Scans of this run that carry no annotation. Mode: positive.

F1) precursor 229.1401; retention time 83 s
strong (>30%): 58.0645 110.9054 110.9756 112.8989
medium (5-30%): 84.9615 115.9082 118.9213 128.8951

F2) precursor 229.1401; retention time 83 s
strong (>30%): 55.9348 56.9420 56.9642 70.9427 81.0434 84.9586
medium (5-30%): 111.9404 114.9105
weak (<5%): 72.9373

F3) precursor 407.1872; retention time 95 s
strong (>30%): 101.0155 115.0320 131.0833 183.0922 184.0869
medium (5-30%): 262.8924 306.7676

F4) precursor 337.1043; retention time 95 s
strong (>30%): 81.0700 103.0408 124.0829 143.1041 190.8787 218.8641 237.1148 291.1184
medium (5-30%): 146.9404 281.8329 294.8945

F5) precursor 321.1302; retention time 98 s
strong (>30%): 321.1294
medium (5-30%): 95.0870 189.9114 216.9913 223.8848 228.8635 259.8016 276.8255 288.8888 290.8037
weak (<5%): 108.9608 157.0847

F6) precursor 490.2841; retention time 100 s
strong (>30%): 103.0402 133.0845 177.1122 214.9123 220.9308 240.8809 356.9064 444.0973 446.8025
medium (5-30%): 163.0946 446.7429 448.0515 456.8176 474.7265 474.7795

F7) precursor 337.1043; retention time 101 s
strong (>30%): 55.0538 58.9590 122.9725 140.0514 156.8933 162.9262 302.8607
medium (5-30%): 82.9587 215.7891 244.8111

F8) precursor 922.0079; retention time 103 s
strong (>30%): 922.0071
medium (5-30%): 832.5445
weak (<5%): 153.9891 565.9556

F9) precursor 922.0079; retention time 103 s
strong (>30%): 342.9168 677.9716 789.9866 790.9922 922.0031
medium (5-30%): 175.9881 229.9223 236.9580 238.9568 250.9110 267.9977 299.9239 321.9290 565.9518 566.9385 574.0100 586.4233 637.7286 655.9615 657.9638 678.2377 799.5253

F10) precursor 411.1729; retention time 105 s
strong (>30%): 411.1710
medium (5-30%): 158.0794 216.1839 254.0798 274.8903 286.8452 308.1569
weak (<5%): 278.7820 364.8404 396.3297

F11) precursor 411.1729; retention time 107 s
strong (>30%): 411.1758
medium (5-30%): 127.0754 192.1511 233.8730 321.8547 369.8625 392.8525
weak (<5%): 267.9639 344.7220 345.8197 348.7630 350.2085

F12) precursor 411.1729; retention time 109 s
strong (>30%): 411.1745
medium (5-30%): 268.8808 316.8617 346.8089 350.7681 365.7890 393.8201
weak (<5%): 394.9407

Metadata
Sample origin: Tolypocladium inflatum
Instrument: 6545 Q-TOF LC/MS
Study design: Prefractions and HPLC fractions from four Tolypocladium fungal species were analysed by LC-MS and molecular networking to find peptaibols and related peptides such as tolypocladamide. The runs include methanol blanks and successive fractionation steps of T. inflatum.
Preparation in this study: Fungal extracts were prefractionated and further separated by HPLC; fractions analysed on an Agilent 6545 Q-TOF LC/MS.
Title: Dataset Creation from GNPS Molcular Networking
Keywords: fungi, peptaibols, peptaibiotics, tolypocladamide
MassIVE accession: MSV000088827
